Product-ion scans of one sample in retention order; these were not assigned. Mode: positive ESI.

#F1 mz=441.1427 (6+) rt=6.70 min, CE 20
# Peak m/z,RelativeIntensity
45.0330,23
71.0830,24
84.0445,37
129.0629,23
130.0477,100
136.0732,38
219.1101,21
243.1296,18
247.1052,56
248.0867,33
248.1054,18
265.1176,32
288.0676,46
289.0730,21

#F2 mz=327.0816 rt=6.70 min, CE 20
# Peak m/z,RelativeIntensity
45.0333,24
53.0379,40
57.0333,19
60.0793,38
84.0423,19
85.0275,69
134.0565,33
152.0670,100
165.0197,19
165.0880,44
182.0461,37
208.0251,50
211.1421,19
257.0864,19

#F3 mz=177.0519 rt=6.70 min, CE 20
# Peak m/z,RelativeIntensity
40.2633,11
41.0380,80
41.6473,11
47.7988,11
49.7393,11
50.2840,11
52.0383,15
53.0389,37
55.9346,38
59.5445,11
117.0306,100
120.0801,52
149.0574,62
151.0501,50

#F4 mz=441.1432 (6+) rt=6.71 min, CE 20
# Peak m/z,RelativeIntensity
45.0327,17
84.0437,25
129.0644,26
130.0479,100
136.0741,30
141.0185,15
165.0900,12
219.1092,13
247.1052,30
248.0921,9
265.1145,35
287.0814,20
288.0676,30
423.1330,21

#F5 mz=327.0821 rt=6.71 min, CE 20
# Peak m/z,RelativeIntensity
43.0181,19
53.0380,22
69.0685,14
79.0529,24
81.0698,13
85.0261,52
119.0839,14
134.0442,30
134.0582,31
149.0943,26
152.0683,100
165.0891,23
182.0482,13
208.0253,45

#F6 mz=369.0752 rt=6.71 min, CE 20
# Peak m/z,RelativeIntensity
43.0173,8
45.0326,6
46.0644,5
53.0386,6
89.0370,5
117.0319,7
145.0258,37
149.0566,11
149.1048,11
165.0524,11
177.0518,100
178.0541,8
193.0464,43
224.0751,5

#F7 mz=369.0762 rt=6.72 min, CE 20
# Peak m/z,RelativeIntensity
43.0172,20
45.0323,23
70.0634,11
71.0846,10
117.0312,22
134.0341,10
135.0329,9
145.0259,52
146.0291,19
149.0579,19
159.0272,12
177.0514,100
193.0454,59
194.0769,9

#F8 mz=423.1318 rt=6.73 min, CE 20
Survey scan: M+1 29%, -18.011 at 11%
# Peak m/z,RelativeIntensity
61.0393,84
67.0530,55
84.0788,56
133.0982,79
137.0570,52
186.0833,46
193.0611,46
193.1199,56
202.1033,51
207.0621,47
246.1083,56
247.1064,100
293.1134,87
359.1600,49

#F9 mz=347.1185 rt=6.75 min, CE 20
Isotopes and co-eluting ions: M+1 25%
# Peak m/z,RelativeIntensity
42.0329,41
43.0172,40
53.0380,39
55.0541,34
57.0687,27
134.0580,29
138.0504,48
155.0856,26
171.0909,30
226.0813,25
268.0963,23
284.0865,23
301.1122,28
347.1187,100

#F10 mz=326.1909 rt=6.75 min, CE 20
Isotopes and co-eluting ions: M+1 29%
# Peak m/z,RelativeIntensity
45.0339,37
60.0799,39
70.0643,42
85.0270,44
108.0424,33
116.0683,33
134.0577,39
147.0768,40
150.0505,35
165.0538,34
183.1227,27
208.0257,50
262.1491,31
326.1899,100

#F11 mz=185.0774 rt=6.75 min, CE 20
# Peak m/z,RelativeIntensity
41.0383,36
42.0416,24
44.0492,100
44.0598,21
50.0303,35
51.0224,23
53.0387,47
55.0172,50
57.0701,18
69.0695,58
70.0640,27
72.0444,26
109.0275,61
116.0601,19

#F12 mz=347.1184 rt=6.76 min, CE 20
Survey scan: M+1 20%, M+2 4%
# Peak m/z,RelativeIntensity
43.0177,41
44.0487,28
57.0324,22
65.0377,29
81.0683,25
120.0424,32
174.0882,24
187.1053,30
198.0902,23
201.1207,42
241.0932,27
283.1048,26
284.0881,45
347.1192,100

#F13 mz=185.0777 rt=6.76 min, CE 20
# Peak m/z,RelativeIntensity
41.0375,44
43.0539,23
44.0489,100
51.0222,14
53.0372,83
55.0528,16
59.0483,19
65.0007,14
69.0692,26
72.9575,14
86.0948,52
98.0590,14
109.0256,49
154.0605,17

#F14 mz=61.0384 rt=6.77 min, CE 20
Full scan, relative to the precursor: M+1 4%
# Peak m/z,RelativeIntensity
42.3174,100
47.2765,100
50.4870,100
51.2763,100

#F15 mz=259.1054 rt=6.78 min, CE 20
# Peak m/z,RelativeIntensity
41.0385,39
43.0207,22
57.0334,29
57.0759,19
63.0224,19
79.0549,21
85.0273,100
120.0803,33
121.0631,29
158.0784,21
177.1234,21
199.0934,19
214.0571,21
259.1066,45

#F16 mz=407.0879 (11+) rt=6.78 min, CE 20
# Peak m/z,RelativeIntensity
44.0498,16
99.0400,16
107.0481,11
126.0007,11
129.0871,11
165.0496,12
195.8091,13
222.0032,12
230.0753,12
231.0585,100
232.0532,11
233.0820,17
288.0725,11
407.0896,82

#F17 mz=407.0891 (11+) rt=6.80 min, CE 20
# Peak m/z,RelativeIntensity
43.0180,33
44.0485,25
62.0605,26
72.0791,23
85.0268,39
152.0676,24
154.0467,20
195.1369,22
231.0589,72
232.0616,28
233.1234,31
260.1080,28
283.0958,21
407.0868,100

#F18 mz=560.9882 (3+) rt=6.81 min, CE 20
# Peak m/z,RelativeIntensity
44.0497,38
55.0530,70
72.0795,75
73.0838,47
127.0835,49
175.1167,45
185.1630,65
211.1574,32
442.2656,40
486.3002,45
636.1322,32
734.9014,100
735.4053,81
791.9410,35

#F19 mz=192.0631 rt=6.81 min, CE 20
# Peak m/z,RelativeIntensity
53.0381,21
54.0405,7
55.0167,16
65.0387,8
75.0218,6
89.0362,6
91.0535,12
92.0540,7
103.0543,7
117.0547,12
118.0631,13
136.0704,7
146.0582,100
147.0620,16

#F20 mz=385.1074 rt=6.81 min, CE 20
# Peak m/z,RelativeIntensity
43.0170,60
45.0335,63
73.0279,23
83.0582,19
103.0523,23
105.0678,20
116.0596,20
123.0438,23
131.0459,38
133.0991,47
149.0579,44
175.1454,100
191.0674,30
209.0768,65

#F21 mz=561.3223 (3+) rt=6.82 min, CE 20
# Peak m/z,RelativeIntensity
44.0488,19
55.0542,18
57.0554,17
69.0701,28
72.0800,45
86.0948,21
185.1618,54
213.1579,25
243.6520,19
677.3891,19
727.3876,18
734.9031,100
735.4039,65
735.9095,59

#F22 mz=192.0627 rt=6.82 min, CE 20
# Peak m/z,RelativeIntensity
41.0378,9
53.0388,15
65.0359,10
66.0320,10
69.0700,9
104.0561,9
117.0548,8
119.0657,10
120.0402,12
128.0496,12
132.0650,8
133.0456,12
146.0580,100
147.0613,20

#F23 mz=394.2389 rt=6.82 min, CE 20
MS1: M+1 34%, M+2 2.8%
# Peak m/z,RelativeIntensity
42.0327,100
45.0325,64
109.0998,51
119.0166,48
138.0905,56
147.0777,54
172.0770,48
199.1292,61
206.0367,49
220.0023,72
235.1567,58
280.1119,60
283.1561,50
394.2377,58

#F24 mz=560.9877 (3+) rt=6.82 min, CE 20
# Peak m/z,RelativeIntensity
70.0646,23
72.0793,36
86.0954,36
185.1614,100
200.1345,18
223.1111,15
456.2624,15
487.4409,19
560.9890,24
613.3594,21
677.3897,23
734.9052,30
735.4010,69
735.9036,17

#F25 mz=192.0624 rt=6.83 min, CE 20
# Peak m/z,RelativeIntensity
43.0174,15
53.0376,13
54.0097,11
66.0437,13
78.0454,9
80.0573,10
102.0498,11
117.0546,10
118.0634,8
119.0473,21
135.1134,13
146.0570,100
146.0686,14
146.0837,8

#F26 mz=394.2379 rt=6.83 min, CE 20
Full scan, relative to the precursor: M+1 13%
# Peak m/z,RelativeIntensity
55.0542,56
67.0516,59
108.0924,62
110.0710,91
159.0997,68
217.0442,57
218.1148,66
219.0723,100
219.0979,62
220.1065,76
221.1101,71
235.1512,59
263.1462,75
394.2366,63

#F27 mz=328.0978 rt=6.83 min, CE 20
# Peak m/z,RelativeIntensity
41.0379,16
43.0173,38
44.0492,16
57.0314,15
60.0816,12
81.0319,11
85.0283,13
86.0290,10
86.0950,19
122.0897,10
152.0685,100
153.0523,16
153.0986,13
244.0880,11

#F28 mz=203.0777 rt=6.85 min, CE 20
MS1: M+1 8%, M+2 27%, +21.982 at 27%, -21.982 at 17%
# Peak m/z,RelativeIntensity
44.0209,40
44.9563,7
54.9527,7
55.0530,17
60.0038,7
83.8937,7
130.0621,100
157.0750,41
162.1129,7

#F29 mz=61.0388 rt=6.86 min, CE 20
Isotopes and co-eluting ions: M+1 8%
# Peak m/z,RelativeIntensity
43.2198,100

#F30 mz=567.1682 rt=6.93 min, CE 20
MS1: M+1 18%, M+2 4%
# Peak m/z,RelativeIntensity
44.0503,18
107.0465,21
125.0036,14
148.0784,16
167.0791,21
171.1075,21
203.1369,22
259.1288,13
266.1193,30
303.0696,100
304.0714,32
304.1005,14
305.0684,33
567.1674,13

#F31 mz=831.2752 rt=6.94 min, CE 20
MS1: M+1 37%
# Peak m/z,RelativeIntensity
124.0342,7
149.0779,8
257.1465,8
259.0713,72
260.0793,13
277.0849,7
326.1049,11
344.1236,23
391.0911,8
523.1749,9
551.1461,11
567.1688,100
567.2666,10
568.1727,17

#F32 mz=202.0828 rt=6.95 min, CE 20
# Peak m/z,RelativeIntensity
41.0381,65
53.0368,100
62.0245,67
84.0434,63
91.0527,81
93.0427,76
128.0601,46
130.0655,77
140.1396,54
158.7295,23
160.0760,54
161.1062,53
165.4842,13
171.0643,41

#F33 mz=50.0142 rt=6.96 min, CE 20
# Peak m/z,RelativeIntensity
49.0150,3
50.0144,100
50.4458,2

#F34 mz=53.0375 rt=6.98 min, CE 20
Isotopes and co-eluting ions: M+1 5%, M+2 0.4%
# Peak m/z,RelativeIntensity
42.5693,5
48.4815,5
50.0147,25
51.0223,23
51.0330,6
51.2673,5
53.0378,100

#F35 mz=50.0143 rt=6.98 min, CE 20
# Peak m/z,RelativeIntensity
44.9987,2
50.0143,100

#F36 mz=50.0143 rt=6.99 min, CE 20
# Peak m/z,RelativeIntensity
41.0024,1
43.0534,1
43.9898,2
50.0143,100

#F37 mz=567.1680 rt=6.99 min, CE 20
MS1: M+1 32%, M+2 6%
# Peak m/z,RelativeIntensity
130.0457,15
131.0500,9
131.1221,9
143.1165,10
146.0977,10
259.0683,11
260.0768,10
265.1198,15
302.2016,10
303.0690,100
304.0719,14
304.1444,9
305.0721,14
377.1075,9

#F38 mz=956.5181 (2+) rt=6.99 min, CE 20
# Peak m/z,RelativeIntensity
159.1115,17
331.1539,14
428.1215,15
542.2123,15
559.6805,26
581.8259,15
677.3893,19
677.8922,15
682.8643,14
811.4731,21
887.9180,16
948.5098,15
956.5197,100
958.0276,18

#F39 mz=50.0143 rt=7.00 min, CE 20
# Peak m/z,RelativeIntensity
43.9880,4
44.9944,3
50.0144,100

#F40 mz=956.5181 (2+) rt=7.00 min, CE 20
# Peak m/z,RelativeIntensity
130.0475,21
179.0475,14
183.1444,13
232.0905,14
476.0676,15
492.7649,14
496.6825,15
558.2538,15
677.3904,21
678.4038,14
774.4259,14
783.4621,13
942.0201,13
956.5194,100

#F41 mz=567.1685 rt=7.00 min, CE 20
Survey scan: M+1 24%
# Peak m/z,RelativeIntensity
56.9609,6
136.0737,6
147.0703,7
159.0382,5
235.0704,7
303.0690,100
303.1399,12
304.0717,14
305.0637,9
306.1313,6
377.1109,6
391.1259,8
524.1830,6
567.1661,5

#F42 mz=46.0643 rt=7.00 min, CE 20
# Peak m/z,RelativeIntensity
45.9915,100

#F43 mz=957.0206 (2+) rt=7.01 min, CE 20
# Peak m/z,RelativeIntensity
130.0478,22
203.1477,14
211.1390,14
214.0810,18
244.0929,22
274.0867,15
331.1566,16
468.1576,15
614.0206,10
690.2653,10
693.2341,10
771.8837,18
837.4128,16
957.0228,100

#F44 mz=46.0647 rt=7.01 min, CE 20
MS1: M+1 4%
# Peak m/z,RelativeIntensity
40.2713,100
42.6924,100

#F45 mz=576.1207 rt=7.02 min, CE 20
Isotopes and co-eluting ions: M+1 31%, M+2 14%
# Peak m/z,RelativeIntensity
105.0317,13
131.0468,13
163.0721,44
174.0202,100
175.0209,12
180.0621,25
205.0830,20
218.0085,45
223.0930,73
287.0956,29
311.1166,14
397.0645,97
398.0666,10
415.0757,33

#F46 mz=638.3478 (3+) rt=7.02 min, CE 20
# Peak m/z,RelativeIntensity
60.0430,12
86.0944,17
214.0812,11
232.0910,13
420.2571,13
464.2474,70
465.2527,16
638.3491,13
640.2770,100
641.2870,19
734.9026,12
735.4078,17
791.4481,13
791.9458,15

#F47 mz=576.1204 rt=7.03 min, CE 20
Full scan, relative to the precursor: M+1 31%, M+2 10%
# Peak m/z,RelativeIntensity
105.0325,21
131.0473,11
163.0728,29
174.0195,100
175.0253,9
180.0630,31
192.0287,9
205.0824,8
218.0092,55
223.0933,89
287.0943,19
397.0642,89
398.0676,21
415.0773,21

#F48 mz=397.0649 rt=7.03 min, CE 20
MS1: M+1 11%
# Peak m/z,RelativeIntensity
41.0385,62
45.0342,70
55.0541,74
57.0695,46
71.0854,83
116.9998,65
139.1121,61
167.1038,100
174.0201,94
177.0495,45
218.0087,94
220.0957,76
223.0560,50
223.0922,74

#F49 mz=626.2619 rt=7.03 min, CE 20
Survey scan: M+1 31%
# Peak m/z,RelativeIntensity
124.0441,4
237.1495,6
287.0955,48
362.0790,9
364.0935,4
365.0936,5
406.2428,13
445.9987,4
450.2320,79
451.2348,20
452.2521,4
465.1903,4
594.4146,5
626.2612,100

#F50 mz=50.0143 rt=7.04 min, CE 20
# Peak m/z,RelativeIntensity
43.9889,2
50.0143,100

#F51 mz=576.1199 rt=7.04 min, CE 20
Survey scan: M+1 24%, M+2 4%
# Peak m/z,RelativeIntensity
105.0318,33
131.0469,22
137.0567,13
163.0722,11
174.0198,100
175.0226,19
180.0621,35
205.0811,10
218.0092,46
219.0122,8
223.0925,66
397.0647,85
398.0663,19
415.0725,43

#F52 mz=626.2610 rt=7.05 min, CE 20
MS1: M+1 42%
# Peak m/z,RelativeIntensity
125.0147,4
180.0641,3
199.1466,4
238.1272,5
239.1301,4
287.0942,13
326.2058,6
374.1955,3
406.2432,11
449.1568,3
450.2301,53
451.2335,7
452.2375,6
626.2621,100

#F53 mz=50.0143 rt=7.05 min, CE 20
# Peak m/z,RelativeIntensity
41.0047,1
43.9889,4
50.0144,100

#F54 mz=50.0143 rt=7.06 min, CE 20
# Peak m/z,RelativeIntensity
41.0015,1
43.9904,2
50.0142,100

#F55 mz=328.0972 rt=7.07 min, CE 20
# Peak m/z,RelativeIntensity
43.0170,31
44.0489,13
45.0330,12
57.0332,16
60.0797,18
71.0112,6
85.0277,18
110.0583,24
124.0732,9
139.1096,9
141.1005,10
152.0677,100
153.0725,6
154.0833,58

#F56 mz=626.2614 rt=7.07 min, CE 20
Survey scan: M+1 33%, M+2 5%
# Peak m/z,RelativeIntensity
112.0187,6
137.0768,8
145.0977,6
161.1315,6
186.0477,7
188.0667,7
223.1023,6
287.0944,24
407.2476,7
432.2217,6
450.2329,62
451.2348,18
452.2390,11
626.2605,100

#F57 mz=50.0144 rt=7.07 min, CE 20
# Peak m/z,RelativeIntensity
41.0019,1
50.0142,100

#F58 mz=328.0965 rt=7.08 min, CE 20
# Peak m/z,RelativeIntensity
43.0172,34
44.0493,15
45.0331,37
55.0529,12
57.0330,19
60.0802,23
73.0273,18
85.0274,28
110.0582,24
141.0985,19
149.0949,17
152.0684,100
154.0833,41
169.0940,22

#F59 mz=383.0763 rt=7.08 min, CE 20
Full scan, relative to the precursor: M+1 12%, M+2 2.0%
# Peak m/z,RelativeIntensity
53.0377,5
57.0321,5
113.0221,4
151.1169,4
178.0397,7
181.0582,4
191.0659,4
202.0444,99
203.0475,100
204.0488,13
208.0915,5
295.0962,20
296.1027,9
383.0741,9

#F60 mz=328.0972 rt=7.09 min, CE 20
# Peak m/z,RelativeIntensity
43.0178,31
44.0494,25
45.0324,16
55.0535,11
57.0322,15
60.0791,20
81.0693,12
85.0276,32
110.0581,22
139.0595,7
152.0687,100
154.0841,31
169.0954,20
183.1109,13

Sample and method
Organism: Homo sapiens
Mass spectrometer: Bruker TIMS tof MS
Material: urine
Extract: untreated raw urine
Sample: sample source: Urine; chromatography: Reversed phase; Bruker Intensity Solo 1.8 C18-2 (2.1 × 100 mm 1.8 μm 90 Å); factor: Metabolite peak Area
Title: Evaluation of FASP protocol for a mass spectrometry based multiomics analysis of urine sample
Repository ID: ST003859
